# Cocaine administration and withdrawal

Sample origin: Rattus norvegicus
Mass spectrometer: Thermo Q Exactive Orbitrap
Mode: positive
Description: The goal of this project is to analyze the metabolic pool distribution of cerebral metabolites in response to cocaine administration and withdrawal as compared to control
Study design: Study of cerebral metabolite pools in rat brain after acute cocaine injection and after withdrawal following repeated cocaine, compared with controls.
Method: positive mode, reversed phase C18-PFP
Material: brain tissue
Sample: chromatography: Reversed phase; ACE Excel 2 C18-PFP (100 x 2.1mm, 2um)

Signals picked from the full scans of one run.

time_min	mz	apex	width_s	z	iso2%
3.99	538.4	4.6e4	4	-	-
3.99	934.2	3.9e4	2	1	-
3.99	812.4	3.6e4	5	1	-
3.99	722.3	3.6e4	4	1	-
3.99	299.2	3.6e4	2	-	-
3.99	428.4	3.5e4	3	-	-
3.99	782.4	3.4e4	4	-	-
3.99	966.9	2.9e4	3	-	-
3.99	773.9	1.0e5	3	-	-
3.99	967.3	4.0e4	3	-	-
3.99	790.6	3.9e4	4	1	-
3.99	340.4	3.6e4	5	-	-
3.99	980.9	3.5e4	4	-	-
3.99	965.2	3.1e4	5	-	-
3.99	803.5	2.9e4	3	1	-
3.99	735.4	2.8e4	3	1	-
4.00	774.5	9.8e4	2	1	-
4.00	789.1	9.2e4	2	-	-
4.00	786.1	8.4e4	2	-	-
4.00	776.4	5.5e4	3	-	-
4.00	974.0	4.7e4	4	-	-
4.00	783.0	4.3e4	3	1	-
4.00	877.7	3.6e4	4	-	-
4.00	764.5	3.2e4	1	-	-
4.00	788.1	3.0e4	2	-	-
4.00	926.7	2.9e4	3	-	-
4.01	936.7	5.9e4	6	-	-
4.01	334.2	3.1e4	3	-	-
4.01	870.5	2.8e4	5	-	-
4.02	560.6	4.6e4	3	-	-
4.02	391.1	3.4e4	3	-	-
4.02	570.6	2.7e4	3	-	-
4.02	917.0	5.6e4	3	-	-
4.02	906.6	5.0e4	2	-	-
4.02	981.9	2.9e4	3	-	-
4.03	119.1	6.2e4	81	-	-
4.03	380.3	4.1e4	3	1	-
4.04	940.0	1.1e5	3	-	-
4.04	928.8	1.1e5	3	-	-
4.04	947.7	4.3e4	1	-	-
4.04	996.2	3.2e4	5	-	-
4.04	725.7	2.8e4	2	-	-
4.04	590.6	4.0e4	3	-	-
4.04	406.0	3.8e4	5	-	-
4.04	601.8	3.8e4	2	-	-
4.04	268.2	2.8e4	8	-	-
4.04	979.8	2.6e4	3	-	-
4.05	948.6	9.2e4	3	1	-
4.05	939.6	7.9e4	3	-	-
4.05	600.1	7.7e4	3	-	-
4.05	940.6	7.6e4	3	1	-
4.05	907.2	6.2e4	3	1	-
4.05	405.6	5.1e4	3	-	-
4.05	934.9	4.9e4	2	-	-
4.05	582.4	3.9e4	2	-	-
4.05	363.1	3.6e4	2	-	-
4.05	946.0	3.5e4	3	-	-
4.05	592.5	3.3e4	3	-	-
4.06	949.4	5.9e4	4	-	-
4.06	920.1	3.9e4	3	-	-
4.06	241.2	3.3e4	3	-	-
4.07	129.2	8.5e4	3	-	-
4.07	983.6	5.1e4	5	-	-
4.07	991.1	4.1e4	4	-	-
4.07	301.2	3.1e4	3	-	-
4.07	300.2	6.1e4	2	-	-
4.08	420.4	9.2e4	2	-	-
4.08	211.1	7.8e4	3	-	-
4.08	983.0	5.5e4	3	-	-
4.08	326.1	4.5e4	4	-	-
4.08	422.1	4.1e4	3	1	-
4.08	302.1	3.7e4	3	-	-
4.08	612.8	3.6e4	2	-	-
4.08	994.6	3.4e4	3	1	-
4.08	604.5	3.0e4	2	-	-
4.09	848.3	4.2e4	3	1	-
4.09	331.2	4.0e4	8	-	-
4.09	614.4	3.2e4	2	-	-
4.09	403.3	2.9e4	3	1	-
4.09	858.5	2.9e4	3	-	-
4.09	847.1	4.7e4	3	-	-
4.09	925.4	4.6e4	2	-	-
4.10	846.3	7.2e4	3	1	-
4.10	975.4	5.5e4	5	-	-
4.10	909.3	3.6e4	3	-	-
4.10	228.1	3.5e4	5	-	-
4.10	888.1	3.5e4	2	-	-
4.10	845.8	3.0e4	3	-	-
4.10	970.3	2.6e4	3	-	-
4.11	840.5	5.4e4	3	1	-
4.11	308.1	3.9e4	4	-	-
4.11	813.3	3.6e4	4	-	-
4.11	418.1	3.3e4	3	1	-
4.11	636.3	3.0e4	3	-	-
4.11	278.0	3.0e4	3	-	-
4.12	204.9	9.9e4	9	-	-
4.12	912.9	4.2e4	4	1	-
4.12	429.4	3.5e4	3	-	-
4.12	645.9	3.5e4	1	1	-
4.12	626.4	3.3e4	2	-	-
4.12	144.3	3.2e4	46	-	-
4.12	423.8	3.2e4	3	-	-
4.12	908.7	3.0e4	3	-	-
4.12	634.8	2.9e4	2	-	-
4.12	925.8	2.9e4	3	-	-
4.12	832.1	6.9e4	3	1	27
4.12	823.7	3.9e4	4	-	-
4.12	848.6	2.7e4	2	1	-
4.13	924.4	3.0e4	4	-	-
4.14	94.3	3.4e4	9	-	-
4.14	665.6	1.1e5	2	-	-
4.14	450.1	1.1e5	4	1	-
4.14	298.2	4.6e4	3	-	-
4.14	346.2	4.5e4	3	-	-
4.14	432.6	3.6e4	3	-	-
4.14	347.3	3.5e4	4	-	-
4.14	960.3	2.6e4	4	-	-
4.15	810.9	7.6e4	3	-	-
4.15	315.1	3.7e4	3	-	-
4.15	316.1	3.7e4	3	-	-
4.15	299.2	3.1e4	3	-	-
4.15	972.2	3.0e4	5	-	-
4.16	811.7	8.1e4	3	1	-
4.16	890.1	3.5e4	3	-	-
4.16	937.2	3.0e4	3	-	-
4.16	902.3	3.0e4	5	-	-
4.16	997.6	2.9e4	3	-	-
4.16	825.3	2.7e4	4	-	-
4.16	944.1	2.6e4	3	-	-
4.17	687.5	9.6e4	2	-	-
4.17	995.9	8.0e4	2	-	-
4.17	812.0	6.8e4	4	-	-
4.17	884.9	6.2e4	3	-	-
4.17	879.3	5.6e4	4	-	-
4.17	466.2	5.3e4	4	-	-
4.17	978.0	5.0e4	3	-	-
4.17	969.1	5.0e4	3	-	-
4.17	447.4	4.8e4	2	-	-
4.17	826.9	3.7e4	3	-	-
4.17	828.0	3.4e4	4	-	-
4.17	957.1	3.2e4	3	-	-
4.17	822.6	3.0e4	7	-	-
4.17	853.5	2.9e4	8	1	-
4.17	886.8	2.7e4	3	-	-
4.17	806.0	1.1e5	2	-	-
4.17	934.9	6.5e4	4	-	-
4.17	224.2	6.1e4	3	-	-
4.17	458.7	5.6e4	2	-	-
4.17	954.4	5.2e4	3	-	-
4.17	846.3	5.1e4	3	1	-
4.17	878.9	5.0e4	2	1	-
4.17	945.5	4.9e4	5	1	-
4.17	453.1	4.7e4	2	1	17
4.17	960.8	4.4e4	3	-	-
4.17	823.1	3.9e4	2	-	-
4.17	987.5	3.6e4	3	1	-
4.17	813.6	3.5e4	3	-	-
4.17	961.4	3.3e4	4	1	-
4.17	690.0	3.3e4	2	-	-
4.17	459.6	3.3e4	4	-	-
4.17	891.1	3.2e4	4	1	-
4.17	829.4	3.0e4	2	-	-
4.17	855.7	3.0e4	2	-	-
4.17	953.1	2.9e4	4	-	-
4.17	874.3	2.8e4	4	-	-
4.17	873.7	2.8e4	3	-	-
4.17	814.2	2.7e4	5	-	-
4.17	852.4	2.7e4	4	-	-
4.17	493.3	2.6e4	4	-	-
4.18	940.0	1.0e5	3	1	-
4.18	949.0	7.6e4	2	1	-
4.18	932.5	5.4e4	5	-	-
4.18	935.4	5.0e4	4	1	-
4.18	943.0	4.2e4	3	-	-
4.18	938.2	4.0e4	4	-	-
4.18	820.7	3.5e4	2	1	-
4.18	966.1	2.6e4	3	-	-
4.19	864.7	8.6e4	2	-	-
4.19	294.3	8.4e4	2	1	15
4.19	882.3	5.4e4	3	-	-
4.19	467.7	3.9e4	2	-	-
4.19	814.6	3.5e4	3	-	-
4.19	839.7	3.3e4	2	-	-
4.19	885.9	2.9e4	5	-	-
4.19	863.5	2.7e4	4	-	-
4.20	286.2	9.4e4	3	-	-
4.20	473.5	6.7e4	2	1	15
4.20	865.2	6.3e4	3	-	-
4.20	938.9	6.2e4	5	-	-
4.20	480.7	5.5e4	3	-	-
4.20	462.0	4.5e4	2	-	-
4.20	287.2	3.9e4	3	-	-
4.20	710.6	3.5e4	3	-	-
4.20	790.0	2.9e4	5	-	-
4.20	285.2	2.7e4	6	-	-
4.20	950.8	2.7e4	1	-	-
4.20	318.2	2.7e4	3	-	-
4.21	830.0	2.9e4	7	-	-
4.21	827.6	2.7e4	11	-	-
4.21	844.4	2.8e4	4	-	-
4.21	391.1	2.7e4	4	-	-
4.22	495.4	6.6e4	3	-	-
4.22	779.7	2.8e4	2	-	-
4.23	731.5	9.4e4	2	-	-
4.23	206.2	5.4e4	12	-	-
4.23	489.2	4.0e4	2	1	-
4.23	868.8	3.9e4	5	-	-
4.23	494.4	2.8e4	9	-	-
4.23	482.4	4.9e4	3	-	-
4.23	488.0	4.1e4	3	-	-
4.23	784.4	3.6e4	2	-	-
4.23	125.2	3.3e4	68	-	-
4.24	765.9	6.4e4	4	-	-
4.24	753.7	5.9e4	3	1	-
4.24	497.1	5.0e4	4	1	-
4.24	914.1	3.6e4	4	-	-
4.25	760.4	6.2e4	3	1	21
4.25	491.4	5.2e4	2	1	-
4.25	779.2	4.1e4	4	-	-
4.25	771.4	3.6e4	3	1	-
4.25	920.5	3.1e4	3	-	-
4.25	777.8	2.9e4	4	-	-
4.25	846.7	2.6e4	6	-	-
4.26	860.9	6.7e4	3	-	-
4.26	839.2	3.3e4	4	-	-
4.26	755.7	3.1e4	2	1	-
4.26	503.6	2.8e4	4	-	-
4.26	997.1	5.1e4	3	-	-
4.26	994.3	4.7e4	4	-	-
4.26	753.3	4.3e4	3	-	-
4.26	890.8	3.0e4	3	-	-
4.26	517.7	3.0e4	3	-	-
4.26	766.6	2.9e4	2	1	-
4.27	525.0	8.5e4	2	-	-
4.27	996.6	8.1e4	2	1	-
4.27	995.4	7.9e4	3	-	-
4.27	511.7	7.8e4	2	-	-
4.27	992.1	7.7e4	3	-	-
4.27	775.3	6.9e4	4	-	-
4.27	776.1	6.0e4	3	-	-
4.27	518.7	3.9e4	2	-	-
4.27	975.9	3.6e4	3	-	-
4.27	801.3	2.8e4	4	-	-
4.28	307.2	7.0e4	3	-	-
4.28	991.9	6.8e4	4	-	-
4.28	993.7	6.4e4	4	-	-
4.28	512.4	2.9e4	3	-	-
4.28	356.2	2.6e4	2	-	-
4.29	520.7	6.7e4	2	-	-
4.29	797.7	3.9e4	3	-	-
4.29	875.7	3.4e4	3	-	-
4.29	782.3	3.3e4	5	-	-
4.29	254.6	2.7e4	6	-	-
4.29	526.3	8.0e4	2	1	-
4.29	539.5	7.2e4	2	-	-
4.29	925.3	6.2e4	4	-	-
4.29	532.2	6.2e4	2	1	-
4.30	898.7	3.9e4	3	-	-
4.30	533.9	2.8e4	1	-	-
4.31	90.2	1.1e5	148	-	-
4.31	195.1	9.5e4	14	-	-
4.31	547.3	5.5e4	2	-	-
4.31	535.2	4.5e4	3	-	-
4.31	536.0	4.2e4	2	-	-
4.31	380.3	3.3e4	3	-	-
4.31	819.4	3.2e4	3	-	-
4.31	969.6	3.0e4	7	-	-
4.31	554.1	8.3e4	3	-	-
4.31	541.0	7.5e4	2	-	-
4.31	869.8	6.0e4	2	-	-
4.31	953.9	5.4e4	2	1	-
4.31	175.0	4.9e4	58	-	-
4.31	548.4	3.6e4	3	-	-
4.31	963.0	3.0e4	2	-	-
4.31	943.4	2.6e4	6	-	-
4.31	889.5	2.6e4	2	-	-
4.32	932.7	6.1e4	5	-	-
4.32	944.0	4.8e4	4	1	-
4.32	546.6	4.4e4	3	-	-
4.32	791.3	3.6e4	4	-	-
4.32	958.0	3.0e4	3	-	-
4.33	568.9	6.2e4	3	1	-
4.33	938.0	4.9e4	3	-	-
4.33	556.0	4.6e4	2	-	-
4.33	954.4	2.9e4	4	-	-
4.34	561.5	6.2e4	2	-	-
4.34	133.2	5.5e4	118	-	-
4.34	549.9	4.5e4	3	-	-
4.34	564.7	4.4e4	3	-	-
4.34	994.6	3.7e4	5	-	-
4.34	962.0	3.0e4	3	-	-
4.35	583.5	7.0e4	1	1	-
4.35	576.1	6.5e4	2	-	-
4.35	570.4	6.5e4	2	-	-
4.35	206.1	6.1e4	6	-	-
4.35	577.2	4.2e4	2	-	-
4.35	975.0	4.1e4	2	-	-
4.35	231.0	3.9e4	4	-	-
4.35	232.1	3.1e4	9	-	-
4.35	416.3	3.0e4	3	-	-
4.35	939.3	2.6e4	4	-	-
4.36	990.4	6.6e4	2	-	-
4.36	947.3	4.2e4	2	1	-
4.36	999.7	4.0e4	2	-	-
4.36	910.2	3.7e4	5	-	-
4.36	452.4	3.7e4	3	-	-
4.36	579.2	2.6e4	4	-	-
4.37	242.1	6.1e4	3	-	-
4.37	927.6	6.0e4	3	-	-
4.37	928.4	6.0e4	4	-	-
4.37	929.8	5.9e4	2	1	-
4.37	598.1	5.4e4	2	-	-
4.37	452.0	5.3e4	3	1	-
4.37	759.8	3.8e4	3	-	-
4.37	859.9	3.7e4	2	1	-
4.37	865.8	3.7e4	4	-	-
4.37	977.7	2.8e4	2	-	-
4.37	596.0	2.7e4	4	-	-
4.37	915.2	8.1e4	2	1	-
4.37	597.3	6.9e4	2	-	-
4.37	330.0	6.0e4	4	-	-
4.37	585.2	5.6e4	2	1	-
4.37	591.0	4.7e4	2	-	-
4.37	923.8	3.8e4	2	-	-
4.37	591.9	3.8e4	3	-	-
4.37	999.2	3.7e4	7	-	-
4.37	950.8	3.5e4	3	-	-
4.37	926.4	3.4e4	3	-	-
4.37	772.8	3.2e4	2	-	-
4.37	697.1	2.6e4	3	1	-
4.38	909.1	9.6e4	3	-	-
4.38	599.9	5.2e4	2	-	-
4.38	827.4	3.5e4	3	-	-
4.38	730.9	3.1e4	2	-	-
4.38	765.2	3.0e4	2	1	-
4.38	980.5	2.8e4	3	-	-
4.38	219.3	2.6e4	3	-	-
4.38	760.1	2.6e4	3	-	-
4.39	454.4	8.8e4	8	1	-
4.39	801.8	7.0e4	2	-	-
4.39	605.5	6.3e4	2	-	-
4.39	613.3	5.3e4	4	-	-
4.39	908.0	5.3e4	3	-	-
4.39	463.0	4.8e4	3	-	-
4.39	464.1	4.1e4	2	-	-
4.39	594.3	3.9e4	3	-	-
4.39	832.5	2.9e4	3	-	-
4.39	445.9	2.6e4	2	-	-
4.39	877.3	2.6e4	3	-	-
4.40	625.7	7.3e4	2	-	-
4.40	593.9	3.0e4	3	-	-
4.40	474.0	6.8e4	3	-	-
4.40	988.6	6.4e4	5	1	-
4.40	620.3	4.8e4	2	1	-
4.40	475.1	4.4e4	3	-	-
4.40	991.3	4.4e4	5	-	-
4.40	614.4	4.0e4	3	-	-
4.40	608.8	4.0e4	3	-	-
4.40	469.6	3.2e4	2	-	-
4.40	456.5	2.9e4	3	-	-
4.41	989.0	8.7e4	5	1	-
4.41	206.9	5.7e4	19	-	-
4.41	627.4	3.7e4	3	-	-
4.41	998.0	3.2e4	4	-	-
4.41	230.2	3.1e4	3	-	-
4.42	984.3	1.1e5	2	-	-
4.42	640.5	9.2e4	2	-	-
4.42	992.3	7.5e4	5	1	-
4.42	635.1	4.1e4	2	-	-
4.42	986.5	3.3e4	7	-	-
4.42	847.7	3.0e4	3	-	-
4.42	86.5	2.6e4	4	-	-
4.43	983.0	9.4e4	5	-	-
4.43	486.3	7.0e4	5	1	-
4.43	495.8	5.4e4	3	-	-
4.43	485.1	5.1e4	2	-	-
4.43	976.2	8.7e4	2	-	-
4.43	497.3	5.1e4	2	-	-
4.43	844.5	3.4e4	3	-	-
4.43	492.2	2.7e4	3	-	-
4.44	187.0	1.0e5	53	-	-
4.44	655.2	9.0e4	1	-	-
4.44	290.2	4.6e4	3	-	-
4.44	944.2	4.3e4	3	-	-
4.44	649.6	3.8e4	1	1	-
4.44	995.5	3.6e4	8	-	-
4.44	951.9	3.4e4	4	-	-
4.44	289.1	3.4e4	3	-	-
4.44	291.2	3.1e4	4	-	-
4.44	967.3	2.8e4	3	1	-
4.44	643.8	2.8e4	3	-	-
4.45	670.0	9.1e4	3	-	-
4.45	507.0	7.5e4	2	1	30
4.45	871.1	6.8e4	3	-	-
4.45	865.3	5.9e4	4	1	-
4.45	939.0	5.0e4	3	-	-
4.45	498.4	3.6e4	3	-	-
4.45	490.1	3.3e4	2	-	-
4.45	996.0	3.1e4	4	-	-
4.45	918.8	3.0e4	3	-	-
